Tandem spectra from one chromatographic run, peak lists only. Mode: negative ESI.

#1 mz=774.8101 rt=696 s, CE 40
66.912 (18), 72.933 (22), 80.093 (17), 300.980 (100), 446.151 (17), 607.385 (17), 709.609 (34)

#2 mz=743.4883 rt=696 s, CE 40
66.071 (9), 78.959 (33), 152.996 (20), 175.137 (8), 215.875 (100), 255.233 (94), 256.240 (21), 277.218 (70), 279.233 (82), 280.236 (54), 294.300 (10), 300.972 (22), 301.008 (19), 432.089 (10), 489.415 (10)

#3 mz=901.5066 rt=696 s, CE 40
77.036 (31), 79.114 (35), 192.201 (31), 221.984 (31), 279.005 (43), 300.969 (65), 301.010 (100)

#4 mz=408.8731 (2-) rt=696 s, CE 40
62.485 (4), 62.488 (4), 120.961 (25), 136.932 (3), 146.960 (15), 148.956 (61), 152.997 (8), 164.927 (13), 174.955 (20), 194.931 (4), 222.925 (17), 250.920 (26), 254.893 (5), 278.915 (100), 282.889 (7), 294.889 (8), 301.002 (15), 324.896 (3), 363.017 (3), 365.348 (4), 408.873 (7), 711.028 (4)

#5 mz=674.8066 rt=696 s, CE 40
97.109 (24), 300.971 (100), 301.014 (67), 603.834 (25)

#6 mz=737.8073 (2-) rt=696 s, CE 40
107.574 (5), 152.861 (5), 152.995 (33), 153.996 (7), 174.866 (5), 210.587 (5), 259.818 (6), 277.218 (26), 277.246 (5), 278.222 (24), 279.233 (100), 280.236 (42), 301.006 (26), 365.499 (6), 374.303 (6), 427.840 (6), 710.833 (9), 1021.690 (6), 1091.027 (6)

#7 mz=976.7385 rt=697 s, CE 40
78.958 (21), 96.121 (3), 122.839 (3), 152.997 (5), 255.233 (41), 279.233 (100), 300.977 (11), 301.018 (6), 374.865 (3), 596.704 (3), 708.421 (3), 844.399 (3), 976.737 (67)

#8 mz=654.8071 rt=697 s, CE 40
127.965 (8), 146.962 (7), 169.109 (7), 174.957 (13), 214.020 (24), 214.046 (100), 220.817 (7), 300.997 (32), 501.035 (7), 594.270 (8)

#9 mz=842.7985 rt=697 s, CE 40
95.916 (22), 190.996 (23), 300.968 (55), 301.010 (100), 359.984 (25), 552.894 (26), 710.069 (35), 736.380 (26), 793.115 (28)

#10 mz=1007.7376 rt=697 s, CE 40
102.863 (12), 155.197 (10), 222.134 (10), 255.237 (15), 279.233 (100), 300.994 (65), 528.467 (11), 541.542 (12), 710.487 (18), 1007.729 (62)

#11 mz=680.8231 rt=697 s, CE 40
77.935 (45), 96.017 (46), 128.163 (47), 221.755 (83), 300.964 (97), 301.012 (100), 329.075 (48), 369.289 (53), 444.792 (49)

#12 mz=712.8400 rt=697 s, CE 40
75.008 (58), 120.944 (61), 279.236 (89), 281.254 (100), 282.256 (83), 289.878 (59), 300.984 (71), 314.733 (59), 403.163 (60)

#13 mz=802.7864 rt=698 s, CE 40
78.958 (11), 155.930 (5), 168.044 (6), 214.066 (6), 255.234 (36), 279.233 (100), 314.183 (5), 498.897 (6), 575.688 (6), 742.553 (20)

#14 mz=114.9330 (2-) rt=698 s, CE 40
54.676 (7), 94.470 (7), 117.038 (7), 130.441 (8), 215.103 (100)

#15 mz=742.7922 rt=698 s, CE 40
78.958 (13), 80.912 (2), 152.997 (4), 214.222 (11), 214.248 (27), 224.071 (3), 255.234 (36), 279.233 (100), 280.240 (5), 281.248 (4), 282.256 (2), 300.973 (6), 301.012 (4), 480.313 (5)

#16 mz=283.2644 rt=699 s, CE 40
50.943 (2), 124.955 (3), 146.962 (5), 148.957 (4), 152.950 (5), 216.993 (3), 224.917 (3), 235.001 (3), 262.997 (5), 283.264 (100)

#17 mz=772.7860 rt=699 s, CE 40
94.049 (10), 120.972 (10), 155.039 (12), 233.868 (12), 300.984 (100), 343.223 (11), 657.031 (11), 710.239 (31), 710.374 (12)

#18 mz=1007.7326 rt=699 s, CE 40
125.018 (12), 255.236 (15), 279.233 (100), 300.985 (98), 709.471 (18), 1007.733 (53)

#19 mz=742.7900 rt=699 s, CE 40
78.958 (16), 119.952 (2), 152.997 (6), 157.175 (2), 158.977 (2), 168.045 (4), 221.758 (4), 224.072 (3), 255.233 (35), 279.201 (6), 279.233 (100), 280.239 (4), 281.246 (3), 300.964 (4), 301.008 (4), 314.064 (2), 324.971 (2), 448.143 (2), 480.315 (3), 505.267 (2), 514.997 (3), 576.820 (2)

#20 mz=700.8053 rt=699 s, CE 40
67.931 (11), 80.002 (12), 106.085 (13), 110.915 (11), 111.904 (12), 146.962 (45), 174.102 (12), 174.956 (100), 300.972 (40), 304.918 (55), 434.878 (29), 504.773 (14), 564.837 (29)

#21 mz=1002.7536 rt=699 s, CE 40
78.959 (26), 117.951 (9), 279.233 (73), 281.249 (48), 300.972 (46), 301.015 (30), 711.674 (18), 824.390 (8), 1002.754 (100)

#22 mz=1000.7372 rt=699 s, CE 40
78.958 (17), 117.131 (7), 220.108 (7), 220.130 (16), 220.150 (12), 279.233 (100), 300.938 (8), 300.987 (46), 301.037 (11), 711.779 (7), 1000.741 (73)

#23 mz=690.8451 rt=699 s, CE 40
217.037 (15), 285.141 (16), 300.990 (100), 384.011 (16)

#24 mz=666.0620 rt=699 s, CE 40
66.958 (25), 135.025 (25), 221.751 (52), 257.279 (26), 300.991 (100), 666.068 (69)

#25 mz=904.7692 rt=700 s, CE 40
65.994 (20), 254.162 (22), 301.004 (100), 527.514 (22), 528.962 (24), 607.330 (24), 710.162 (47)

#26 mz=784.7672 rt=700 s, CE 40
128.849 (16), 224.191 (15), 283.112 (16), 300.997 (100), 380.753 (16), 402.804 (15), 435.939 (19), 585.743 (17), 709.927 (36)

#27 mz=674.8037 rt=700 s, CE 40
74.879 (7), 115.131 (8), 129.992 (8), 132.843 (8), 215.145 (100), 219.923 (8), 278.918 (9), 300.993 (29)

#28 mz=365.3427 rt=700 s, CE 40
94.031 (4), 132.981 (5), 138.930 (17), 146.962 (5), 160.978 (11), 166.924 (35), 204.909 (4), 228.967 (5), 248.261 (4), 296.882 (23), 300.971 (14), 301.015 (11), 345.002 (4), 365.342 (100)

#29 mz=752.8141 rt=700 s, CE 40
152.820 (36), 292.898 (43), 300.983 (100), 501.535 (39), 501.757 (37)

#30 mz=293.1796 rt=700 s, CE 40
63.032 (4), 68.996 (3), 96.959 (80), 114.989 (7), 130.984 (14), 132.981 (6), 146.962 (12), 150.953 (20), 158.979 (15), 160.977 (4), 174.957 (15), 178.949 (33), 201.969 (4), 232.987 (5), 252.991 (6), 255.022 (5), 273.000 (8), 293.179 (100)

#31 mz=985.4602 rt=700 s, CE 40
181.204 (6), 213.873 (100), 237.061 (6), 300.977 (19), 456.526 (7), 675.838 (6)

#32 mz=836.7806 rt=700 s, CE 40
77.914 (41), 78.958 (80), 121.027 (41), 186.236 (48), 255.807 (47), 300.997 (100), 330.229 (47), 346.032 (40), 645.818 (44)

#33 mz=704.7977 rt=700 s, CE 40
64.020 (14), 72.963 (16), 138.043 (14), 158.043 (16), 162.844 (16), 218.197 (14), 300.979 (100), 434.406 (15), 542.739 (18)

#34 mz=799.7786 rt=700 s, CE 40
146.816 (20), 300.977 (100), 381.075 (20), 709.918 (49), 795.749 (18)

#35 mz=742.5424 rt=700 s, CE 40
78.958 (36), 131.012 (8), 152.996 (16), 255.233 (81), 256.239 (24), 277.218 (100), 279.233 (70), 280.235 (46), 300.999 (46), 467.082 (10), 711.085 (12)

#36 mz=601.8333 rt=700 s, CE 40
70.999 (40), 221.742 (100), 262.075 (44), 300.980 (60), 311.982 (47), 350.385 (47), 574.271 (49)

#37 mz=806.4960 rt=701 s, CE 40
57.446 (10), 57.983 (11), 62.390 (13), 65.778 (13), 66.523 (12), 69.588 (10), 70.261 (11), 70.473 (10), 74.397 (13), 81.687 (12), 113.257 (13), 157.640 (12), 216.599 (100), 279.236 (22), 300.982 (33)

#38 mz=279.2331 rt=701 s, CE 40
92.967 (3), 104.959 (4), 106.928 (2), 118.966 (6), 120.961 (61), 134.977 (3), 136.931 (7), 146.960 (32), 148.956 (81), 160.977 (3), 164.927 (20), 165.206 (1), 166.936 (3), 174.956 (32), 194.930 (7), 218.988 (2), 220.913 (1), 222.925 (18), 238.995 (2), 250.920 (33), 259.003 (3), 279.233 (100)

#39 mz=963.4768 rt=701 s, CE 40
67.052 (13), 87.033 (13), 114.056 (12), 159.024 (17), 251.135 (14), 270.706 (14), 276.154 (12), 300.978 (100), 709.926 (25)

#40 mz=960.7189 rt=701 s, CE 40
73.888 (12), 83.875 (14), 152.901 (14), 205.962 (14), 300.995 (100), 620.827 (16), 709.679 (30)

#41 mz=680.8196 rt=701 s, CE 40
57.366 (19), 62.505 (52), 93.351 (25), 142.708 (21), 149.236 (23), 224.358 (21), 300.971 (100), 301.014 (40), 315.523 (21), 668.107 (22)

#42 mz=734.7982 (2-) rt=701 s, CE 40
102.103 (15), 102.420 (13), 123.833 (18), 159.050 (18), 174.956 (23), 177.614 (17), 206.030 (16), 300.987 (100), 344.332 (17), 593.275 (17), 710.347 (30)

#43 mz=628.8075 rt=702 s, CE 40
61.007 (14), 81.902 (16), 138.130 (15), 149.902 (14), 300.963 (32), 301.006 (100), 411.759 (18)

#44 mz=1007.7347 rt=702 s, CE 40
114.917 (14), 255.237 (22), 279.234 (100), 300.992 (77), 710.814 (15), 874.621 (14), 1007.744 (54)

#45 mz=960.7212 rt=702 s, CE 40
135.086 (28), 221.758 (34), 257.901 (22), 300.940 (23), 301.001 (100), 372.000 (26)

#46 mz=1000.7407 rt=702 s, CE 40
78.959 (17), 223.036 (6), 279.233 (100), 299.328 (7), 300.975 (33), 301.016 (13), 338.322 (6), 392.799 (8), 415.239 (5), 535.205 (7), 549.714 (7), 710.251 (13), 1000.739 (75)

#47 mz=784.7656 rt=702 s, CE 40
62.480 (53), 83.578 (22), 91.238 (19), 300.980 (100), 363.699 (19), 430.225 (25)

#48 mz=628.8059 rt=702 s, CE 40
88.980 (12), 102.921 (12), 235.062 (13), 300.990 (100), 393.140 (17)

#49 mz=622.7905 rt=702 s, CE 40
56.987 (40), 71.093 (44), 79.101 (34), 164.928 (47), 221.743 (100), 300.976 (78), 301.029 (45), 414.097 (44)

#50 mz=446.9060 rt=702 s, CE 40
53.068 (2), 92.920 (2), 118.967 (6), 136.910 (4), 136.932 (2), 146.960 (47), 160.978 (2), 164.928 (2), 173.976 (2), 174.955 (100), 181.085 (2), 181.885 (2), 242.944 (49), 300.973 (6), 301.016 (4), 310.936 (5)

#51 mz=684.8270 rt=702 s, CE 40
51.967 (23), 107.934 (20), 214.272 (100), 300.974 (58), 301.016 (35), 305.716 (21), 328.238 (25), 381.043 (24), 446.356 (22), 550.851 (27)

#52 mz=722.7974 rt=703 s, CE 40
84.996 (16), 99.103 (18), 300.997 (100), 312.896 (20)

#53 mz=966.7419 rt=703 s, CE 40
264.802 (17), 301.002 (100), 430.748 (20), 516.084 (16), 624.192 (20), 624.841 (19), 689.676 (21), 710.523 (33)

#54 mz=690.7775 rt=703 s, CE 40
57.778 (10), 62.581 (29), 101.580 (10), 235.705 (11), 255.362 (10), 267.686 (10), 300.993 (100), 301.021 (10), 628.532 (11)

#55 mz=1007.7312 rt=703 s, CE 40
255.234 (16), 279.232 (100), 300.908 (13), 300.967 (42), 301.027 (24), 498.780 (13), 711.013 (14), 1007.740 (56)

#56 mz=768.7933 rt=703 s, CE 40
79.053 (22), 139.970 (25), 174.956 (47), 220.132 (52), 220.152 (53), 279.236 (30), 300.976 (100), 301.023 (38), 342.296 (30), 710.844 (30)

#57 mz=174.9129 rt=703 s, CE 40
102.970 (2), 118.965 (30), 146.960 (100), 160.976 (3)

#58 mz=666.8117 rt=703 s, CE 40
221.747 (100), 300.969 (97), 301.009 (56), 315.989 (43), 541.440 (63)

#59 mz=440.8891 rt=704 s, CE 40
118.965 (7), 146.960 (70), 160.976 (2), 174.919 (1), 174.955 (100), 248.924 (1), 276.920 (2), 300.966 (2), 301.006 (4), 304.914 (93), 304.945 (2)

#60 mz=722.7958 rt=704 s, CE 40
239.231 (23), 242.892 (25), 253.911 (23), 263.208 (24), 274.818 (21), 300.969 (100), 301.012 (100), 711.170 (56)

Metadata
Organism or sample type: Triticum aestivum
Acquired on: Thermo Q Exactive HF-X Orbitrap
Preparation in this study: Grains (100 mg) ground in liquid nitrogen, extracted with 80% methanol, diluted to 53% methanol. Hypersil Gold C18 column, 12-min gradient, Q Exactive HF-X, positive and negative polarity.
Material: grain
Extract: 80% methanol
Method: negative polarity, C18
Strain: Zhoumai 22
Sample: cultivar: ZM22
Study: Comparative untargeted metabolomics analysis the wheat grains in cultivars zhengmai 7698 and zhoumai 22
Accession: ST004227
